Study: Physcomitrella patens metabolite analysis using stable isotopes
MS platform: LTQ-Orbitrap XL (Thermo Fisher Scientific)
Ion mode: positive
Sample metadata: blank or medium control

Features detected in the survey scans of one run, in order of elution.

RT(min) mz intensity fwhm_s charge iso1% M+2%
36.78 188.607 3.0e3 21 - - -
36.82 266.226 1.3e4 19 - - -
36.82 249.224 7.1e3 21 - - -
36.82 249.230 4.6e3 19 - - -
36.82 249.233 4.5e3 16 - - -
36.82 496.312 4.4e3 132 - - -
36.82 249.236 4.2e3 14 - - -
36.82 175.133 4.0e3 16 - - -
36.82 188.610 3.0e3 28 - - -
36.86 684.444 1.0e4 149 - - -
36.86 188.620 4.0e3 79 - - -
36.86 188.630 3.9e3 228 - - -
36.86 188.633 3.9e3 72 - - -
36.86 566.353 3.8e3 317 - - -
36.86 188.636 3.6e3 77 - - -
36.86 270.652 3.6e3 42 - - -
36.86 273.148 3.4e3 14 - - -
36.86 197.154 3.1e3 68 - - -
36.86 107.070 3.1e3 81 - - -
36.90 249.214 1.9e4 16 - - -
36.90 252.217 3.8e3 174 - - -
36.90 180.990 3.7e3 31 - - -
36.90 296.230 3.6e3 166 - - -
36.90 188.633 3.5e3 141 - - -
36.90 347.298 3.4e3 14 - - -
36.90 322.222 3.1e3 29 - - -
36.90 211.169 3.0e3 17 - - -
36.90 656.226 3.0e3 24 - - -
36.90 309.227 2.9e3 42 - - -
36.94 410.238 3.8e3 165 - - -
36.94 427.292 3.7e3 39 - - -
36.94 276.181 3.0e3 22 - - -
36.98 436.309 6.9e3 500 - - -
36.98 110.522 5.9e3 92 - - -
36.98 347.262 3.9e3 85 - - -
36.98 344.207 3.4e3 21 - - -
36.98 274.165 3.3e3 17 - - -
36.98 271.227 3.3e3 21 - - -
36.98 634.380 3.0e3 31 - - -
37.02 434.275 8.1e3 343 - - -
37.02 448.290 8.0e3 554 - - -
37.02 298.246 5.6e3 236 - - -
37.02 506.296 4.2e3 422 - - -
37.02 400.288 4.2e3 380 - - -
37.02 416.264 4.0e3 405 - - -
37.02 453.369 3.8e3 10 - - -
37.02 464.129 3.1e3 99 - - -
37.06 374.272 3.7e3 230 - - -
37.06 520.348 3.2e3 20 - - -
37.06 512.307 3.2e3 49 - - -
37.06 313.201 3.1e3 79 - - -
37.06 289.237 3.0e3 56 - - -
37.10 784.529 2.9e4 12 1 32 -
37.10 253.086 2.4e4 12 - - -
37.10 812.560 2.1e4 12 - - -
37.10 524.307 3.6e3 184 - - -
37.14 789.485 1.8e4 12 - - -
37.14 411.215 1.3e4 10 - - -
37.14 798.545 1.1e4 10 - - -
37.14 403.230 6.6e3 25 - - -
37.14 578.353 5.3e3 108 - - -
37.14 109.022 4.6e3 48 - - -
37.14 480.317 4.1e3 297 - - -
37.14 685.448 3.6e3 128 - - -
37.14 633.376 3.2e3 98 - - -
37.18 371.363 4.9e3 13 - - -
37.23 381.311 1.1e4 13 - - -
37.27 392.300 1.0e4 414 - - -
37.27 547.262 3.3e3 23 - - -
37.27 139.988 3.2e3 32 - - -
37.27 348.274 3.0e3 39 - - -
37.31 426.288 1.7e4 592 - - -
37.31 617.381 1.4e4 183 - - -
37.31 376.233 9.4e3 632 - - -
37.31 328.248 7.9e3 192 - - -
37.31 482.296 6.5e3 62 - - -
37.31 422.275 6.2e3 430 - - -
37.31 489.257 5.8e3 195 - - -
37.31 197.627 5.4e3 126 - - -
37.31 283.190 5.1e3 167 - - -
37.31 127.506 5.1e3 159 - - -
37.31 434.238 4.2e3 237 - - -
37.31 548.343 4.1e3 468 - - -
37.31 524.343 4.0e3 288 - - -
37.31 288.181 3.9e3 89 - - -
37.31 378.212 3.5e3 32 - - -
37.31 342.264 3.4e3 26 - - -
37.31 627.432 3.2e3 26 - - -
37.31 754.523 3.1e3 44 - - -
37.31 550.358 3.1e3 64 - - -
37.31 251.164 3.0e3 20 - - -
37.31 469.251 3.0e3 33 - - -
37.35 303.884 8.7e3 18 - - -
37.35 332.243 4.7e3 143 - - -
37.35 246.134 4.6e3 182 - - -
37.35 362.290 4.2e3 336 - - -
37.35 170.469 3.3e3 15 - - -
37.35 169.086 3.2e3 56 - - -
37.35 778.523 3.2e3 36 - - -
37.35 342.227 3.1e3 15 - - -
37.39 464.322 3.7e3 31 - - -
37.39 360.202 3.6e3 43 - - -
37.39 671.465 3.6e3 18 - - -
37.44 488.286 3.2e3 45 - - -
37.44 285.206 3.1e3 20 - - -
37.44 113.017 3.0e3 26 - - -
37.44 358.083 3.0e3 23 - - -
37.48 205.107 1.1e4 120 - - -
37.48 410.275 5.6e3 457 - - -
37.48 366.249 3.9e3 154 - - -
37.48 141.091 3.6e3 65 - - -
37.48 288.253 3.4e3 66 - - -
37.48 532.312 3.3e3 28 - - -
37.48 738.499 3.2e3 30 - - -
37.48 382.243 2.9e3 66 - - -
37.52 110.522 5.8e3 15 - - -
37.52 200.972 3.5e3 49 - - -
37.57 690.507 3.2e3 28 - - -
37.57 504.281 3.0e3 26 - - -
37.61 304.300 8.0e3 13 - - -
37.61 430.280 3.7e3 411 - - -
37.61 110.008 3.5e3 85 - - -
37.65 257.193 1.6e4 106 - - -
37.65 337.219 9.8e3 515 - - -
37.65 578.738 4.7e3 20 - - -
37.65 213.148 4.4e3 96 - - -
37.65 102.128 3.1e3 90 - - -
37.65 878.282 3.0e3 64 - - -
37.69 227.128 3.3e3 13 - - -
37.74 215.128 3.1e3 39 - - -
37.78 172.170 2.1e4 21 - - -
37.78 154.159 3.9e3 59 - - -
37.78 579.365 3.8e3 298 - - -
37.78 171.101 3.2e3 103 - - -
37.78 265.216 3.2e3 56 - - -
37.82 388.314 2.3e4 38 - - -
37.82 363.293 1.8e4 207 1 21 -
37.82 271.652 1.8e4 154 - - -
37.82 361.277 1.5e4 513 - - -
37.82 381.311 1.4e4 13 - - -
37.82 293.211 7.2e3 263 - - -
37.82 219.187 6.4e3 10 - - -
37.82 717.470 6.3e3 399 1 51 -
37.82 313.219 5.8e3 269 - - -
37.82 243.153 5.7e3 82 - - -
37.82 290.196 4.6e3 227 - - -
37.82 564.338 3.1e3 171 - - -
37.86 250.637 4.9e3 103 - - -
37.86 199.169 3.5e3 54 - - -
37.86 289.237 3.4e3 57 - - -
37.86 397.238 3.1e3 44 - - -
37.86 269.175 3.1e3 124 - - -
37.86 518.332 3.1e3 46 - - -
37.86 738.499 2.9e3 13 - - -
37.95 328.285 3.6e3 110 - - -
37.99 272.148 4.4e3 206 - - -
37.99 292.664 4.1e3 49 - - -
38.08 286.310 1.0e4 10 - - -
38.08 242.211 5.3e3 23 - - -
38.08 435.287 4.8e3 149 - - -
38.08 415.785 3.0e3 31 - - -
38.12 536.343 6.2e3 139 - - -
38.12 243.153 5.3e3 31 - - -
38.12 311.185 4.8e3 31 - - -
38.16 285.170 3.0e3 132 - - -
38.21 295.227 2.3e4 390 - - -
38.21 420.259 8.7e3 669 - - -
38.21 346.331 8.1e3 15 - - -
38.21 427.292 3.6e3 44 - - -
38.21 699.460 3.3e3 21 - - -
38.29 297.242 2.3e4 847 - - -
38.29 360.311 8.6e3 267 - - -
38.29 541.290 8.0e3 134 - - -
38.29 438.270 6.6e3 600 - - -
38.29 123.080 5.6e3 204 - - -
38.29 100.510 4.9e3 44 - - -
38.29 197.629 4.9e3 44 - - -
38.29 743.486 4.1e3 149 - - -
38.29 427.378 4.1e3 92 - - -
38.29 578.412 3.9e3 18 - - -
38.29 469.251 3.7e3 44 - - -
38.29 466.265 3.6e3 149 - - -
38.29 402.285 3.4e3 182 - - -
38.29 336.238 3.2e3 90 - - -
38.29 227.128 3.1e3 39 - - -
38.29 109.022 3.0e3 31 - - -
38.33 499.278 1.3e4 214 - - -
38.33 476.285 6.0e3 426 - - -
38.33 281.051 3.5e3 72 - - -
38.33 316.248 3.5e3 85 - - -
38.33 510.327 3.3e3 160 - - -
38.38 534.327 4.4e3 458 - - -
38.38 422.239 3.3e3 105 - - -
38.38 178.035 3.0e3 54 - - -
38.38 434.311 2.9e3 110 - - -
38.42 285.206 5.3e3 49 - - -
38.42 243.153 5.1e3 33 - - -
38.42 267.196 3.2e3 72 - - -
38.46 472.250 9.4e3 413 - - -
38.46 263.666 8.3e3 36 - - -
38.46 253.180 4.6e3 141 - - -
38.46 450.379 3.0e3 28 - - -
38.51 885.368 4.5e3 269 - - -
38.51 111.522 4.0e3 149 - - -
38.51 362.280 3.6e3 87 - - -
38.51 543.270 3.2e3 92 - - -
38.51 302.233 3.1e3 80 - - -
38.55 374.244 3.2e3 108 - - -
38.59 264.217 2.1e4 15 - - -
38.59 247.190 1.5e4 15 - - -
38.59 330.264 6.2e3 455 - - -
38.64 110.522 5.5e3 131 - - -
38.68 197.630 4.2e3 54 - - -
38.68 550.322 3.8e3 230 - - -
38.68 540.338 3.2e3 111 - - -
38.68 288.181 3.1e3 52 - - -
38.68 564.374 3.1e3 39 - - -
38.68 197.117 2.9e3 41 - - -
38.72 546.269 8.6e3 152 - - -
38.72 643.588 3.4e3 49 - - -
38.76 344.316 2.2e4 15 - - -
38.76 177.055 1.4e4 15 - - -
38.76 139.988 3.5e3 106 - - -
38.76 403.306 3.2e3 108 - - -
38.76 563.276 3.0e3 64 - - -
38.81 223.097 2.2e4 15 - - -
38.81 418.280 5.4e3 269 - - -
38.81 149.023 3.7e3 31 - - -
38.81 345.227 3.4e3 18 - - -
38.85 332.120 3.6e3 142 - - -
38.89 522.327 5.5e3 519 - - -
38.94 331.002 7.0e3 18 - - -
38.94 330.228 4.5e3 166 - - -
38.94 280.129 3.7e3 49 - - -
38.94 378.212 3.2e3 100 - - -
38.98 327.008 2.4e4 18 - - -
38.98 329.005 2.3e4 18 - - -
38.98 408.322 4.9e3 131 - - -
38.98 141.091 3.5e3 90 - - -
38.98 170.469 3.3e3 31 - - -
38.98 343.212 3.1e3 39 - - -
39.02 271.649 5.2e3 49 - - -
39.02 243.153 5.0e3 18 - - -
39.07 464.322 3.1e3 70 - - -
39.11 402.303 5.7e3 290 - - -
39.15 552.338 4.7e3 293 - - -
39.15 402.358 4.1e3 10 - - -
39.15 154.159 3.5e3 88 - - -
39.20 388.314 2.5e4 80 - - -
39.20 368.228 3.6e3 117 - - -
39.24 460.290 5.2e3 456 - - -
39.28 388.288 4.3e3 382 - - -
39.28 111.522 4.3e3 62 - - -
39.28 284.267 3.2e3 103 - - -
39.28 427.378 3.1e3 120 - - -
39.32 422.293 5.6e3 394 - - -
39.32 243.153 4.9e3 36 - - -
39.32 490.338 4.7e3 141 - - -
39.32 470.421 3.6e3 148 - - -
39.32 404.228 3.1e3 26 - - -
39.32 407.338 3.1e3 75 - - -
39.32 405.310 3.0e3 18 - - -
39.32 532.312 3.0e3 31 - - -
39.37 341.196 3.0e3 23 - - -
39.41 255.195 1.1e4 26 - - -
39.41 300.253 5.2e3 31 - - -
39.41 272.222 4.8e3 15 - - -
39.45 421.317 2.0e4 18 1 25 -
39.45 477.344 1.6e4 15 - - -
39.45 463.328 1.4e4 15 - - -
39.45 407.302 8.2e3 18 - - -
39.50 376.260 2.6e4 18 1 22 -
39.50 397.238 4.3e3 44 - - -
39.50 342.264 3.7e3 18 - - -
39.54 606.385 3.0e3 31 - - -
39.62 250.217 7.2e3 26 - - -
39.62 432.296 5.4e3 398 - - -
39.62 518.332 3.8e3 268 - - -
39.62 295.190 3.5e3 23 - - -
39.62 536.307 3.4e3 52 - - -
39.62 550.359 3.2e3 49 - - -
39.67 415.785 3.2e3 64 - - -
39.71 496.312 3.7e3 164 - - -
39.75 112.018 1.7e4 142 - - -
39.75 864.551 3.4e3 41 - - -
39.75 358.222 3.3e3 159 - - -
39.75 861.549 2.9e3 18 - - -
39.80 209.190 2.1e4 23 - - -
39.80 135.117 5.8e3 31 - - -
39.84 191.179 1.3e4 23 - - -
39.84 153.127 9.0e3 23 - - -
39.84 263.666 7.0e3 75 - - -
39.84 197.628 4.0e3 26 - - -
39.88 243.153 5.4e3 39 - - -
39.88 440.268 3.2e3 69 - - -
39.92 492.317 5.7e3 584 - - -
39.92 436.291 5.4e3 352 - - -
39.92 558.297 4.8e3 402 - - -
39.92 578.354 4.2e3 134 - - -
39.92 296.230 4.0e3 23 - - -
39.92 524.307 3.8e3 155 - - -
39.92 288.181 3.3e3 71 - - -
39.97 408.329 4.9e3 229 - - -
39.97 111.522 4.4e3 82 - - -
39.97 777.233 3.4e3 40 - - -
40.01 372.347 1.4e4 16 - - -
40.01 422.330 2.9e3 70 - - -
40.05 452.285 5.4e3 682 - - -
40.05 520.312 4.4e3 604 - - -
40.05 400.288 3.2e3 18 - - -
40.05 465.289 3.0e3 53 - - -
40.09 391.307 1.3e4 233 - - -
40.09 378.285 8.1e3 404 - - -
40.09 480.280 4.7e3 90 - - -
40.09 510.291 3.8e3 75 - - -
40.09 492.281 3.7e3 186 - - -
40.09 354.212 3.6e3 45 - - -
40.09 193.143 3.4e3 18 - - -
40.09 752.507 3.3e3 99 - - -
40.09 416.302 3.3e3 80 - - -
40.09 157.086 3.0e3 53 - - -
40.14 263.666 9.4e3 32 - - -
40.14 270.153 6.3e3 18 - - -
40.14 141.091 3.9e3 42 - - -
40.14 154.159 3.7e3 77 - - -
40.14 302.233 3.4e3 21 - - -
40.14 494.333 3.2e3 60 - - -
40.14 269.175 3.0e3 42 - - -
40.18 299.258 6.6e3 444 - - -
40.18 346.295 5.2e3 319 - - -
40.18 280.129 4.1e3 50 - - -
40.18 139.988 4.0e3 141 - - -
40.18 435.287 3.1e3 32 - - -
40.18 597.488 3.0e3 16 - - -
40.18 404.228 2.9e3 95 - - -
40.23 271.209 1.4e4 223 - - -
40.23 332.280 1.0e4 412 - - -
40.23 243.153 7.9e3 24 - - -
40.23 197.629 4.7e3 26 - - -
40.23 590.353 3.6e3 60 - - -
40.23 466.265 3.5e3 172 - - -
40.23 864.545 3.4e3 34 - - -
40.23 362.290 3.3e3 21 - - -
40.23 568.192 3.2e3 78 - - -
40.23 197.117 3.2e3 29 - - -
40.23 582.348 3.1e3 47 - - -
40.27 520.349 4.3e3 287 - - -
40.32 314.269 6.6e3 580 - - -
40.32 464.322 4.0e3 51 - - -
40.32 304.212 3.3e3 83 - - -
40.32 316.285 3.0e3 50 - - -
40.32 592.369 2.9e3 35 - - -
40.36 490.301 5.2e3 430 - - -
40.36 356.280 4.9e3 69 - - -
40.36 656.226 4.2e3 246 - - -
40.36 837.538 3.6e3 82 - - -
40.36 538.322 3.4e3 347 - - -
40.36 460.327 3.0e3 53 - - -
40.36 386.254 3.0e3 27 - - -
40.41 332.331 8.5e3 11 - - -
40.41 426.270 5.3e3 314 - - -
40.41 590.390 4.8e3 35 - - -
40.41 745.502 3.7e3 51 - - -
40.41 543.270 3.5e3 50 - - -
40.41 315.253 3.2e3 19 - - -
40.41 452.249 3.0e3 32 - - -
40.41 488.359 2.9e3 16 - - -
40.45 494.812 2.6e4 21 - - -
40.45 406.334 1.5e4 169 1 21 -
40.45 392.319 1.3e4 120 1 24 -
40.45 273.149 7.7e3 43 - - -
40.45 476.322 4.2e3 305 - - -
40.45 422.239 3.3e3 48 - - -
40.50 255.176 1.5e4 216 - - -
40.50 383.259 1.0e4 74 - - -
40.50 881.582 9.4e3 13 - - -
40.50 226.155 7.6e3 255 - - -
40.50 699.460 3.8e3 59 - - -
40.54 864.556 3.1e4 13 1 47 -
40.54 835.533 2.4e4 515 1 50 -
40.54 325.256 1.4e4 623 1 26 -
40.54 829.555 1.3e4 142 1 50 -
40.54 270.652 7.3e3 187 - - -
40.54 387.303 6.7e3 21 - - -
40.54 149.956 6.6e3 35 - - -
40.54 512.273 5.2e3 361 - - -
40.54 170.469 3.9e3 37 - - -
40.59 313.237 1.0e4 135 - - -
40.59 279.232 9.8e3 797 - - -
40.59 303.884 9.6e3 64 - - -
40.59 250.637 5.6e3 198 - - -
40.59 578.320 3.7e3 16 - - -
40.59 374.217 3.5e3 19 - - -
40.59 532.312 3.4e3 66 - - -
40.63 242.651 2.9e4 407 2 24 -
40.63 432.782 6.3e3 67 - - -
40.63 345.263 6.0e3 132 - - -
40.63 257.211 3.9e3 24 - - -
40.63 239.201 3.5e3 37 - - -
40.63 332.120 3.5e3 37 - - -
